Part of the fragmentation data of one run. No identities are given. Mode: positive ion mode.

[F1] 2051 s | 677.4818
677.4752 1.00
70.0714 0.03

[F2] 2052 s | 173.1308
76.0226 1.00
71.0625 0.82
70.0519 0.39
90.9012 0.37
88.0120 0.28
103.0284 0.24
69.0508 0.20
116.0618 0.13
103.0393 0.12
77.0405 0.05

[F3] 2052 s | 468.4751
468.4792 1.00
212.2328 0.48
283.2622 0.47
230.2466 0.29
123.1202 0.17
311.2886 0.09
143.0755 0.08
202.2159 0.07
283.2354 0.06
81.0668 0.04

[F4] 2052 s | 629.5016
629.5006 1.00
612.4692 0.86
612.5060 0.17
89.0644 0.17
415.2631 0.16
416.2560 0.14
133.0840 0.12
265.1549 0.11
285.2686 0.09
415.2382 0.07
177.1024 0.05
71.0868 0.04

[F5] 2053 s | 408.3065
250.1779 1.00
362.3233 0.26
406.2871 0.20
266.1656 0.20
221.1758 0.18
81.0202 0.18
362.3058 0.13
266.1811 0.07
164.1033 0.04
150.0886 0.04

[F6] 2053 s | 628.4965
628.4991 1.00
611.4787 0.44
611.4507 0.30
415.2484 0.28
89.0603 0.16
177.1111 0.11
133.0847 0.08
329.3019 0.06
221.1412 0.06
285.3046 0.04
57.0725 0.04
567.4390 0.04
567.4172 0.02
127.1475 0.02

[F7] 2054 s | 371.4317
267.0004 1.00
355.0692 0.72
250.9679 0.58
73.0477 0.25
248.9865 0.23
281.0527 0.23
129.0543 0.18
265.0244 0.17
371.4340 0.16
222.9375 0.15
101.0609 0.12
111.0423 0.11
206.9990 0.11
55.0586 0.08
83.0463 0.08
147.0629 0.08
285.0074 0.07
178.9637 0.06
133.0139 0.05
207.0412 0.05
268.9705 0.04
149.0418 0.04

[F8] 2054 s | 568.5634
312.3144 1.00
311.2951 1.00
283.2684 0.63
284.2848 0.32

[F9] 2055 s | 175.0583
92.9020 1.00
57.9353 0.25
133.9257 0.20
133.9339 0.07

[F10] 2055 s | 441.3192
441.3191 1.00
256.2615 0.16
381.2472 0.15
111.0423 0.10
135.1056 0.09
212.2370 0.09
83.0510 0.05
67.0572 0.05
101.0620 0.04
396.2655 0.04
119.0848 0.02

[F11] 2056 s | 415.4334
119.0848 1.00
397.4216 0.67
295.2162 0.24
91.0527 0.24
60.0484 0.13
104.0691 0.11
397.3183 0.11
117.0713 0.09

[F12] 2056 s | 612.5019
357.0624 1.00
357.0794 0.80
355.0684 0.76
267.0001 0.65
268.9971 0.46
356.0738 0.43
612.5024 0.40
282.0452 0.39
281.0548 0.37
221.0859 0.30
73.0479 0.23
402.9610 0.20
147.0662 0.18
283.0554 0.18
491.0653 0.15
148.0619 0.14
252.9648 0.13
223.0829 0.12
250.9554 0.10
326.9791 0.09
311.2962 0.09
286.9994 0.08

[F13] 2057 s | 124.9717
57.9375 1.00
83.9383 0.56
98.9624 0.42
52.0318 0.23
83.0628 0.15
51.0258 0.09
107.0661 0.08

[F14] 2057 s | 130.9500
77.0401 1.00
51.0251 0.56
84.0827 0.52
103.0537 0.51
84.0438 0.43
56.0505 0.34
85.0529 0.13
57.0731 0.12
78.0415 0.11
75.0200 0.08
128.0417 0.07

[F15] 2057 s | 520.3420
297.1470 1.00
353.2010 0.71
324.9850 0.25
147.0683 0.21
175.1068 0.14
327.9774 0.06
163.1154 0.04

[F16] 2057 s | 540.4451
523.4160 1.00
540.4436 0.50
327.2007 0.25
133.0845 0.20
311.2922 0.13
89.0622 0.13
285.2739 0.11
284.2908 0.11
329.3051 0.08
71.0882 0.07
221.1350 0.06
479.3847 0.06
177.1061 0.05
507.1382 0.05

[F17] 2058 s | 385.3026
339.3423 1.00
304.3093 0.63
324.3248 0.43
322.3211 0.25
339.3564 0.22
182.1619 0.22
367.0902 0.15
55.0630 0.15
313.1024 0.14
212.2050 0.12
81.0707 0.11
295.0812 0.07
129.0460 0.07
101.0598 0.04

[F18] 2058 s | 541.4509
524.4254 1.00
541.4581 0.83
327.1995 0.20
133.0850 0.18
89.0634 0.14
311.2937 0.13
286.2838 0.13
257.2656 0.10
256.2635 0.09
284.2691 0.09
312.3117 0.08
524.4496 0.08
221.1416 0.07
480.3861 0.07
177.1090 0.07
447.7099 0.07
285.2727 0.06
330.3033 0.06
286.2596 0.05
274.2770 0.05
270.2461 0.05
360.7675 0.05

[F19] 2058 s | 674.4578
639.5115 1.00
254.8433 0.63

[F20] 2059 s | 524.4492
479.3911 1.00
283.1796 0.23
175.0024 0.06

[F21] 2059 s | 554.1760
355.0703 1.00
371.1010 0.71
266.9969 0.51
281.0501 0.47
223.0645 0.36
207.0329 0.35
225.0343 0.09
73.0487 0.08
265.0110 0.08
297.0741 0.07
250.9720 0.05
429.1011 0.05
297.0885 0.05

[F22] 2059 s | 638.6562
310.3051 1.00
593.5865 0.88
309.3272 0.62
593.6207 0.53
342.7755 0.20
282.2873 0.18
310.3235 0.16
327.3580 0.13
270.2231 0.12
295.2512 0.06

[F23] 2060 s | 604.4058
441.3207 1.00
331.1329 0.17
313.2642 0.13
185.0829 0.10
313.2851 0.10
185.0680 0.07
111.0415 0.06
331.1512 0.06
604.4003 0.05
569.3530 0.05
203.0898 0.04
239.2372 0.04

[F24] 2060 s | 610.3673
355.0690 1.00
266.9996 0.31
281.0496 0.27
221.0868 0.24
400.9830 0.16
326.9691 0.14
73.0494 0.07
577.1373 0.07
250.9700 0.07
147.0679 0.06
384.9473 0.06
415.0366 0.05

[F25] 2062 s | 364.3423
151.0934 1.00
89.0616 0.15
347.3210 0.12
57.0728 0.10
133.0799 0.08
55.0541 0.05

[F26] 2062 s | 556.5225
283.2560 1.00
282.2481 0.59
300.2769 0.55
300.2924 0.27
311.2972 0.25
223.0532 0.21
256.2648 0.17
209.0325 0.10
539.3882 0.08
371.2105 0.07
356.0706 0.07

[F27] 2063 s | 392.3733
149.0226 1.00
150.0279 0.56
359.0679 0.11
121.0267 0.07

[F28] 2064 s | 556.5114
556.5142 1.00
300.2652 0.24
283.2608 0.09
300.2902 0.08
283.2523 0.07
272.2404 0.07
285.2994 0.06
300.2489 0.04
282.2552 0.04
71.0940 0.03
283.2685 0.03
89.0571 0.02

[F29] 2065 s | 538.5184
538.5177 1.00
256.2620 0.26
309.2767 0.21
505.0949 0.03
274.2719 0.02
281.0544 0.02
283.0523 0.01
282.0563 0.01
282.2717 0.01
281.0419 0.01
338.3439 0.01

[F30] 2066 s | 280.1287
149.0227 1.00
150.0258 0.96
202.0484 0.61
201.0534 0.15
172.0333 0.13
65.0440 0.12
201.0381 0.11
57.0714 0.09
174.0557 0.07
129.0689 0.06
173.0484 0.05
171.0372 0.05
94.0366 0.05
51.0273 0.04
77.0404 0.04
130.0850 0.04

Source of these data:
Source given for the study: vinegar
Acquired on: Agilent 5977B,  TripleTOF5600
Material: commercial vinegar
Data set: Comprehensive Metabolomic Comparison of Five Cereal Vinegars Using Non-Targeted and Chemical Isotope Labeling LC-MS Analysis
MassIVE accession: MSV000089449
